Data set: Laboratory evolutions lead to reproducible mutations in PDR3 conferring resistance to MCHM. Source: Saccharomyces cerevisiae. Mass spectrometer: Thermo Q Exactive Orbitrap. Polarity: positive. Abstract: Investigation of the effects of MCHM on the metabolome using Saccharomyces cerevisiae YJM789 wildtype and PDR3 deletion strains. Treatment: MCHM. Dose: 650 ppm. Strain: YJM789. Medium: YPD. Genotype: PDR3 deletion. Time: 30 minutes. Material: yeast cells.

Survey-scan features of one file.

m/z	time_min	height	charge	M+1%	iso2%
244.133	3.37	9.8e5	3	31	-
315.486	3.37	6.1e5	3	41	-
162.437	3.37	5.5e5	-	-	-
358.524	3.37	4.0e5	-	-	-
365.696	3.37	3.8e5	-	-	-
122.553	3.37	3.4e5	-	-	-
179.098	3.37	2.1e5	-	-	-
229.148	3.37	2.1e5	-	-	-
112.039	3.38	1.1e6	-	-	-
328.174	3.38	7.8e5	3	56	-
166.114	3.38	7.5e5	-	-	-
473.237	3.38	5.1e5	3	51	-
129.595	3.38	4.7e5	-	-	-
491.757	3.38	3.1e5	-	-	-
259.146	3.38	2.9e5	-	-	-
245.143	3.38	2.5e5	-	-	-
454.229	3.38	2.3e5	-	-	-
173.030	3.38	1.9e5	-	-	-
167.982	3.38	1.5e5	-	-	-
230.635	3.38	1.5e5	-	-	-
243.027	3.38	1.4e5	-	-	-
193.504	3.38	1.2e5	-	-	-
425.214	3.38	1.2e5	-	-	-
138.108	3.39	1.7e6	-	-	-
152.111	3.39	1.4e6	2	14	-
216.632	3.39	3.9e5	-	-	-
306.154	3.39	3.7e5	-	-	-
235.627	3.39	3.4e5	-	-	-
138.609	3.39	2.4e5	-	-	-
283.152	3.39	2.4e5	-	-	-
188.632	3.39	2.1e5	-	-	-
202.635	3.39	2.0e5	-	-	-
303.214	3.39	1.6e5	-	-	-
256.176	3.39	1.3e5	-	-	-
173.626	3.41	2.6e5	-	-	-
217.794	3.41	2.1e5	-	-	-
326.187	3.41	2.0e5	-	-	-
311.147	3.41	1.6e5	-	-	-
307.084	3.41	1.4e5	-	-	-
322.149	3.42	3.5e5	-	-	-
202.629	3.42	3.3e5	-	-	-
187.629	3.42	2.9e5	-	-	-
182.112	3.42	2.8e5	-	-	-
207.111	3.42	2.3e5	-	-	-
300.159	3.42	2.1e5	-	-	-
333.505	3.42	1.3e5	-	-	-
137.987	3.42	1.3e5	-	-	-
407.937	3.43	5.4e5	-	-	-
408.188	3.43	3.5e5	-	-	-
543.580	3.43	2.1e5	3	75	-
180.622	3.43	2.1e5	-	-	-
193.114	3.43	1.9e5	-	-	-
246.133	3.43	1.9e5	-	-	-
166.618	3.43	1.7e5	-	-	-
178.991	3.43	1.5e5	-	-	-
177.977	3.43	1.1e5	-	-	-
248.186	3.43	9.9e4	-	-	-
316.952	3.43	9.3e4	-	-	-
260.124	3.45	2.2e5	-	-	-
186.432	3.45	1.4e5	-	-	-
193.930	3.45	1.2e5	-	-	-
377.511	3.46	3.2e5	-	-	-
407.214	3.46	1.9e5	-	-	-
206.619	3.46	1.7e5	-	-	-
242.125	3.46	1.4e5	-	-	-
285.168	3.46	1.4e5	-	-	-
95.546	3.46	1.1e5	-	-	-
276.897	3.46	1.1e5	-	-	-
209.132	3.46	1.0e5	-	-	-
115.051	3.46	9.0e4	-	-	-
253.141	3.47	2.4e5	-	-	-
271.812	3.47	1.8e5	-	-	-
237.981	3.47	1.5e5	-	-	-
151.005	3.47	1.3e5	-	-	-
181.123	3.47	7.3e4	-	-	-
341.151	3.49	4.2e5	-	-	-
145.035	3.49	3.7e5	-	-	-
604.812	3.49	2.5e5	-	-	-
213.614	3.49	2.3e5	-	-	-
261.037	3.49	1.8e5	-	-	-
141.091	3.49	9.6e4	-	-	-
103.051	3.49	8.3e4	-	-	-
255.461	3.50	4.2e5	3	38	-
110.024	3.50	2.8e5	-	-	-
604.560	3.50	2.6e5	2	90	-
234.178	3.50	2.0e5	-	-	-
336.168	3.50	1.7e5	-	-	-
299.913	3.50	1.1e5	-	-	-
131.011	3.50	8.6e4	-	-	-
112.520	3.51	2.7e5	-	-	-
111.036	3.51	1.5e5	-	-	-
447.888	3.51	1.4e5	-	-	-
115.558	3.51	1.3e5	-	-	-
82.519	3.51	1.3e5	-	-	-
153.501	3.51	1.2e5	-	-	-
292.285	3.51	1.0e5	-	-	-
94.574	3.51	9.9e4	-	-	-
332.331	3.51	9.1e4	-	-	-
608.559	3.53	3.5e5	2	98	-
304.175	3.53	1.9e5	-	-	-
314.416	3.53	1.5e5	-	-	-
236.985	3.53	1.1e5	-	-	-
197.021	3.53	7.7e4	-	-	-
608.810	3.54	4.3e5	2	46	-
489.982	3.54	2.3e5	-	-	-
151.039	3.54	1.5e5	-	-	-
248.148	3.54	1.3e5	-	-	-
490.232	3.55	2.4e5	-	-	-
613.058	3.55	2.2e5	-	-	-
612.558	3.55	1.7e5	-	-	-
170.041	3.55	1.7e5	-	-	-
281.136	3.55	1.6e5	-	-	-
307.083	3.55	1.1e5	-	-	-
743.199	3.55	1.0e5	-	-	-
130.534	3.57	1.7e6	-	-	-
94.546	3.57	6.6e5	-	-	-
132.066	3.57	3.0e5	-	-	-
612.809	3.57	2.1e5	-	-	-
317.495	3.57	1.7e5	-	-	-
418.886	3.57	1.5e5	3	72	-
284.472	3.57	1.2e5	-	-	-
96.961	3.57	9.6e4	-	-	-
178.071	3.57	9.4e4	-	-	-
261.170	3.58	1.4e6	-	-	-
83.059	3.58	7.1e5	-	-	-
238.373	3.58	2.9e5	-	-	-
549.003	3.58	2.3e5	-	-	-
548.752	3.58	2.0e5	2	66	-
243.102	3.58	1.8e5	-	-	-
238.928	3.58	1.8e5	-	-	-
160.181	3.58	1.6e5	-	-	-
261.491	3.58	1.3e5	-	-	-
184.486	3.58	1.2e5	-	-	-
111.969	3.58	1.1e5	-	-	-
82.023	3.59	6.5e5	-	-	-
652.638	3.59	1.6e5	3	119	-
277.974	3.59	9.0e4	-	-	-
164.995	3.59	8.6e4	-	-	-
146.165	3.61	1.1e6	1	8	-
73.587	3.61	6.0e5	-	-	-
489.731	3.61	2.7e5	-	-	-
61.048	3.61	1.6e5	-	-	-
83.039	3.61	1.2e5	-	-	-
265.445	3.61	1.1e5	-	-	-
94.100	3.62	1.9e5	-	-	-
492.899	3.62	1.9e5	3	68	-
289.165	3.62	1.3e5	-	-	-
285.958	3.62	1.1e5	-	-	-
369.926	3.63	5.7e5	2	22	-
370.177	3.63	4.1e5	-	-	-
129.139	3.63	2.5e5	-	-	-
278.196	3.63	2.0e5	-	-	-
193.989	3.63	1.8e5	-	-	-
122.552	3.65	1.9e5	-	-	-
193.504	3.65	8.3e4	-	-	-
282.911	3.65	7.5e4	-	-	-
90.009	3.66	3.4e5	-	-	-
374.677	3.66	1.7e5	-	-	-
505.863	3.66	1.3e5	-	-	-
414.215	3.66	1.2e5	-	-	-
212.149	3.66	1.1e5	-	-	-
425.215	3.66	1.1e5	-	-	-
373.925	3.67	1.3e6	2	44	-
199.030	3.67	1.1e6	1	8	-
186.957	3.67	9.9e5	-	-	-
273.949	3.67	8.2e5	2	19	-
83.059	3.67	6.4e5	-	-	-
498.231	3.67	6.4e5	3	64	-
115.076	3.67	5.8e5	-	-	-
285.457	3.67	5.3e5	-	-	-
264.944	3.67	5.1e5	-	-	-
306.191	3.67	3.0e5	-	-	-
210.933	3.67	2.4e5	-	-	-
159.965	3.67	1.4e5	-	-	-
272.951	3.67	1.1e5	-	-	-
111.036	3.67	1.1e5	-	-	-
100.033	3.67	9.0e4	-	-	-
292.285	3.67	7.7e4	-	-	-
374.176	3.69	1.2e6	-	-	-
102.031	3.69	3.7e5	-	-	-
276.181	3.69	2.8e5	-	-	-
176.972	3.69	2.3e5	-	-	-
172.997	3.69	1.7e5	-	-	-
255.157	3.69	1.4e5	-	-	-
229.144	3.69	1.0e5	-	-	-
307.083	3.69	9.8e4	-	-	-
163.998	3.69	9.3e4	-	-	-
122.521	3.69	9.0e4	-	-	-
198.017	3.69	8.3e4	-	-	-
115.051	3.69	7.7e4	-	-	-
378.174	3.70	1.9e5	-	-	-
102.014	3.70	1.7e5	-	-	-
170.470	3.71	1.1e5	-	-	-
91.024	3.73	6.8e5	-	-	-
377.924	3.73	2.7e5	-	-	-
112.520	3.73	2.4e5	-	-	-
236.126	3.73	1.7e5	3	52	-
503.562	3.73	1.4e5	3	62	-
164.995	3.73	9.0e4	-	-	-
328.195	3.74	2.2e5	-	-	-
115.059	3.74	1.1e5	-	-	-
143.040	3.75	2.2e6	-	-	-
94.547	3.75	5.6e5	-	-	-
213.149	3.75	4.9e5	-	-	-
246.398	3.75	2.5e5	-	-	-
251.950	3.75	2.4e5	-	-	-
219.970	3.75	1.8e5	-	-	-
161.003	3.75	1.3e5	-	-	-
279.954	3.75	1.3e5	-	-	-
151.039	3.75	1.2e5	-	-	-
204.025	3.75	1.1e5	-	-	-
120.081	3.75	1.1e5	-	-	-
265.112	3.75	8.3e4	-	-	-
412.950	3.75	6.6e4	-	-	-
112.019	3.77	2.1e6	-	-	-
162.998	3.77	1.1e6	-	-	-
171.035	3.77	6.1e5	-	-	-
139.982	3.77	3.4e5	-	-	-
262.173	3.77	2.1e5	-	-	-
264.967	3.77	1.5e5	-	-	-
276.897	3.77	1.4e5	-	-	-
403.232	3.77	9.3e4	-	-	-
130.967	3.78	4.5e5	-	-	-
181.978	3.78	2.9e5	-	-	-
275.974	3.78	2.5e5	-	-	-
90.009	3.78	2.4e5	-	-	-
211.128	3.78	1.7e5	-	-	-
242.983	3.78	1.6e5	-	-	-
251.959	3.78	1.5e5	-	-	-
193.007	3.78	1.4e5	-	-	-
166.955	3.78	1.3e5	-	-	-
205.017	3.78	9.5e4	-	-	-
110.037	3.78	9.3e4	-	-	-
265.975	3.78	7.4e4	-	-	-
140.951	3.79	2.7e5	-	-	-
165.994	3.79	8.2e4	-	-	-
170.985	3.79	8.0e4	-	-	-
246.659	3.79	7.2e4	-	-	-
137.038	3.81	3.8e5	-	-	-
126.972	3.81	2.6e5	-	-	-
205.962	3.81	1.4e5	-	-	-
168.999	3.81	1.3e5	-	-	-
247.943	3.81	1.2e5	-	-	-
253.953	3.81	1.2e5	-	-	-
192.003	3.81	1.1e5	-	-	-
170.022	3.82	1.4e6	-	-	-
167.999	3.82	1.1e6	-	-	-
158.003	3.82	9.8e5	-	-	-
116.525	3.82	9.2e5	-	-	-
125.530	3.82	8.4e5	-	-	-
218.994	3.82	5.4e5	-	-	-
165.983	3.82	5.2e5	-	-	-
130.008	3.82	5.1e5	-	-	-
234.948	3.82	4.4e5	-	-	-
102.031	3.82	3.4e5	-	-	-
156.966	3.82	2.6e5	-	-	-
169.998	3.82	2.6e5	-	-	-
117.025	3.82	1.4e5	-	-	-
217.999	3.82	1.2e5	-	-	-
170.981	3.82	1.1e5	-	-	-
141.114	3.82	9.1e4	-	-	-
147.971	3.82	8.3e4	-	-	-
94.547	3.83	3.6e5	-	-	-
90.009	3.83	3.4e5	-	-	-
110.016	3.83	3.3e5	-	-	-
294.462	3.83	2.0e5	-	-	-
111.024	3.83	1.6e5	-	-	-
120.025	3.83	1.3e5	-	-	-
160.965	3.83	1.3e5	-	-	-
110.004	3.83	9.8e4	-	-	-
282.910	3.83	8.3e4	-	-	-
190.993	3.85	7.0e5	-	-	-
197.993	3.85	6.0e5	-	-	-
94.547	3.85	5.4e5	-	-	-
65.020	3.85	1.8e5	-	-	-
61.049	3.85	1.5e5	-	-	-
61.034	3.85	1.4e5	-	-	-
260.996	3.85	1.4e5	-	-	-
177.967	3.85	1.3e5	-	-	-
118.526	3.85	1.3e5	-	-	-
211.004	3.85	1.3e5	-	-	-
474.227	3.85	1.2e5	-	-	-
243.159	3.85	1.1e5	-	-	-
194.022	3.85	1.1e5	-	-	-
117.935	3.85	1.1e5	-	-	-
133.033	3.85	1.0e5	-	-	-
209.999	3.85	1.0e5	-	-	-
197.013	3.85	9.5e4	-	-	-
214.152	3.85	7.9e4	-	-	-
172.153	3.85	7.8e4	-	-	-
227.983	3.86	1.1e6	-	-	-
90.508	3.86	5.1e5	-	-	-
162.076	3.86	1.6e5	-	-	-
190.999	3.86	1.6e5	-	-	-
304.892	3.86	1.5e5	-	-	-
246.989	3.86	1.4e5	-	-	-
172.989	3.86	9.5e4	-	-	-
188.998	3.86	9.1e4	-	-	-
117.028	3.86	9.0e4	-	-	-
181.051	3.86	8.4e4	-	-	-
145.986	3.86	8.3e4	-	-	-
103.051	3.86	8.0e4	-	-	-
130.534	3.87	2.2e6	-	-	-
233.175	3.87	1.4e6	-	-	-
162.046	3.87	3.2e5	-	-	-
209.946	3.87	2.0e5	-	-	-
259.154	3.87	1.3e5	-	-	-
299.913	3.87	1.1e5	-	-	-
122.082	3.87	1.1e5	-	-	-
115.522	3.87	1.1e5	-	-	-
178.071	3.87	1.0e5	-	-	-
127.087	3.87	9.8e4	-	-	-
182.004	3.87	8.5e4	-	-	-
96.961	3.87	8.5e4	-	-	-
110.017	3.89	2.9e5	-	-	-
155.082	3.89	2.4e5	-	-	-
63.045	3.89	1.6e5	-	-	-
202.510	3.89	1.6e5	-	-	-
328.916	3.89	1.6e5	-	-	-
248.148	3.89	1.2e5	-	-	-
75.056	3.89	1.0e5	-	-	-
168.123	3.89	9.3e4	-	-	-
142.087	3.89	9.1e4	-	-	-
180.022	3.89	8.7e4	-	-	-
150.076	3.89	7.8e4	-	-	-
136.062	3.90	6.3e5	-	-	-
127.039	3.90	4.7e5	-	-	-
86.061	3.90	4.7e5	-	-	-
129.066	3.90	2.5e5	-	-	-
90.092	3.90	2.5e5	-	-	-
83.072	3.90	2.4e5	-	-	-
126.055	3.90	2.1e5	-	-	-
104.071	3.90	2.1e5	-	-	-
143.034	3.90	1.4e5	-	-	-
100.076	3.90	1.4e5	-	-	-
96.045	3.90	1.4e5	-	-	-
115.087	3.90	1.4e5	-	-	-
136.076	3.90	1.4e5	-	-	-
139.050	3.90	1.4e5	-	-	-
125.083	3.90	1.3e5	-	-	-
125.071	3.90	1.3e5	-	-	-
113.071	3.90	1.2e5	-	-	-
110.061	3.90	1.2e5	-	-	-
204.087	3.90	1.1e5	-	-	-
157.097	3.90	8.4e4	-	-	-
152.071	3.90	8.3e4	-	-	-
142.050	3.90	8.2e4	-	-	-
120.056	3.90	8.0e4	-	-	-
222.113	3.90	6.9e4	-	-	-
139.087	3.90	6.7e4	-	-	-
253.963	3.92	1.7e5	-	-	-
260.675	3.92	1.0e5	-	-	-
141.066	3.92	1.0e5	-	-	-
121.072	3.92	9.0e4	-	-	-
153.066	3.92	8.7e4	-	-	-
99.081	3.92	8.5e4	-	-	-
743.228	3.92	8.2e4	-	-	-
72.045	3.92	7.6e4	-	-	-
62.044	3.93	7.5e5	-	-	-
354.717	3.93	2.6e5	2	59	-
134.081	3.93	2.2e5	-	-	-
342.190	3.93	1.6e5	-	-	-
127.051	3.93	9.2e4	-	-	-
140.046	3.93	8.5e4	-	-	-
547.400	3.94	1.0e6	1	33	-
194.118	3.94	5.2e5	-	-	-
132.066	3.94	3.4e5	-	-	-
138.055	3.94	1.1e5	-	-	-
569.381	3.94	1.1e5	-	-	-
196.155	3.94	1.0e5	-	-	-
143.082	3.94	8.9e4	-	-	-
158.081	3.94	7.9e4	-	-	-
157.006	3.94	6.8e4	-	-	-
160.079	3.94	6.6e4	-	-	-
191.962	3.94	5.3e4	-	-	-
83.039	3.96	1.3e5	-	-	-
362.703	3.96	1.1e5	-	-	-
681.483	3.96	7.2e4	-	-	-
178.123	3.97	6.1e5	-	-	-
117.066	3.97	7.9e4	-	-	-
142.123	3.97	6.5e4	-	-	-
85.085	3.97	6.0e4	-	-	-
145.097	3.97	5.6e4	-	-	-
140.011	3.98	1.2e6	-	-	-
62.038	4.00	5.3e5	-	-	-
103.064	4.00	9.4e4	-	-	-
142.939	4.00	6.8e4	-	-	-
565.567	4.00	6.2e4	-	-	-
200.201	4.00	4.7e4	-	-	-
101.072	4.01	1.9e6	-	-	-
84.058	4.01	1.5e6	1	5	-
97.077	4.01	3.0e5	-	-	-
103.070	4.01	2.4e5	-	-	-
179.126	4.01	6.1e4	-	-	-
419.315	4.01	5.3e4	-	-	-
397.220	4.01	5.0e4	-	-	-
130.050	4.02	1.1e6	1	6	-
83.073	4.02	2.7e5	-	-	-
375.238	4.02	7.3e4	-	-	-
171.077	4.04	1.5e5	-	-	-
